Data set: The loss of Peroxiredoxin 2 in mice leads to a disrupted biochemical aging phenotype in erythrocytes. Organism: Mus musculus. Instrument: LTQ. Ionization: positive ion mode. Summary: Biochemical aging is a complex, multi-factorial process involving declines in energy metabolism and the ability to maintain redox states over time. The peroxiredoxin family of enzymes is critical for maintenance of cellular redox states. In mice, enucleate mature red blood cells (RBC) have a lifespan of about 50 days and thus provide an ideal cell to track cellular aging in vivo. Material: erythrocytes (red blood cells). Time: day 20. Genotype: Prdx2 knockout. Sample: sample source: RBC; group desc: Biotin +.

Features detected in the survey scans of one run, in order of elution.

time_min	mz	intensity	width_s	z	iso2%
1.35	469.1	1.2e4	3	-	-
1.35	367.3	1.1e4	3	-	-
1.35	335.1	9.9e3	4	-	-
1.35	393.1	8.4e3	2	-	-
1.35	445.0	7.5e3	5	-	-
1.35	326.2	7.4e3	2	-	-
1.35	428.9	6.0e3	2	-	-
1.35	182.1	3.9e4	9	-	-
1.35	504.0	3.3e4	3	-	-
1.35	320.1	2.6e4	2	-	-
1.35	666.0	2.3e4	2	1	-
1.35	336.5	1.4e4	3	-	-
1.35	373.8	9.1e3	2	-	-
1.35	380.9	8.6e3	2	-	-
1.35	409.3	8.3e3	3	-	-
1.35	434.8	8.0e3	4	1	-
1.35	289.0	7.7e3	3	-	-
1.35	382.1	7.4e3	4	-	-
1.35	347.8	6.9e3	3	-	-
1.35	312.4	6.8e3	5	-	-
1.36	347.1	1.5e4	2	-	-
1.36	359.3	1.4e4	2	-	-
1.36	337.1	8.4e3	5	-	-
1.36	259.1	6.1e3	10	-	-
1.38	163.1	2.0e4	26	-	-
1.39	380.1	3.8e4	2	1	-
1.39	388.3	2.9e4	2	1	-
1.39	775.2	1.5e4	2	-	-
1.39	262.2	1.4e4	2	-	-
1.39	329.3	8.7e3	3	-	-
1.41	225.1	1.0e4	8	-	-
1.41	238.1	1.0e4	3	-	-
1.41	239.1	1.0e4	7	-	-
1.41	572.2	6.7e3	3	-	-
1.41	453.1	6.6e3	1	-	-
1.41	204.1	1.6e4	9	-	-
1.41	328.1	1.5e4	4	-	-
1.41	226.1	1.0e4	6	-	-
1.42	218.1	2.6e4	2	-	-
1.42	362.1	2.2e4	1	1	15
1.42	232.1	1.5e4	4	-	-
1.42	233.2	1.3e4	10	-	-
1.43	366.1	9.4e3	2	-	-
1.43	351.1	9.2e3	3	-	-
1.44	322.0	4.8e4	2	-	-
1.44	230.1	7.8e3	10	-	-
1.44	259.9	7.5e3	7	-	-
1.44	244.1	6.4e3	9	-	-
1.45	268.1	1.4e4	2	-	-
1.45	365.1	6.2e3	4	-	-
1.46	216.3	1.4e4	8	-	-
1.46	278.3	8.8e3	5	-	-
1.47	168.1	4.4e4	9	-	-
1.47	180.2	3.4e4	20	-	-
1.47	166.1	3.2e4	9	-	-
1.47	121.1	3.1e4	8	1	-
1.47	205.1	2.7e4	9	-	-
1.47	162.1	1.3e4	9	-	-
1.48	190.1	9.9e3	9	-	-
1.48	160.1	7.4e3	8	-	-
1.49	526.9	6.4e3	8	-	-
1.50	366.1	2.5e4	3	-	-
1.50	669.2	2.0e4	3	-	-
1.50	284.9	1.5e4	2	-	-
1.50	412.9	1.2e4	3	-	-
1.50	286.1	1.1e4	4	-	-
1.50	368.2	1.0e4	3	-	-
1.50	370.4	9.5e3	3	-	-
1.50	301.1	5.9e3	9	-	-
1.50	471.2	5.7e3	3	-	-
1.50	267.0	1.4e4	4	-	-
1.50	247.1	1.3e4	3	-	-
1.50	392.1	1.1e4	3	-	-
1.50	316.2	1.0e4	3	-	-
1.50	375.3	1.0e4	3	-	-
1.50	292.0	8.5e3	3	-	-
1.50	457.1	7.7e3	3	-	-
1.50	702.0	6.9e3	3	-	-
1.50	422.0	6.5e3	3	-	-
1.50	482.9	5.8e3	2	-	-
1.50	453.7	5.7e3	3	-	-
1.51	157.1	3.3e4	5	-	-
1.51	241.0	1.9e4	3	-	-
1.51	446.9	1.0e4	3	-	-
1.51	250.1	7.4e3	11	-	-
1.51	351.0	7.1e3	2	-	-
1.51	338.1	7.1e3	2	-	-
1.51	535.3	5.8e3	1	-	-
1.52	337.1	6.0e3	5	-	-
1.52	353.0	5.9e3	4	-	-
1.52	315.1	7.8e3	3	-	-
1.53	256.1	8.8e3	30	-	-
1.53	262.2	7.8e3	2	-	-
1.54	380.0	5.7e4	2	1	10
1.54	391.1	1.1e4	3	-	-
1.54	410.9	7.3e3	4	-	-
1.55	411.8	8.7e3	3	-	-
1.55	669.1	2.6e4	1	1	11
1.55	444.3	5.8e3	3	-	-
1.56	487.8	2.3e4	2	1	-
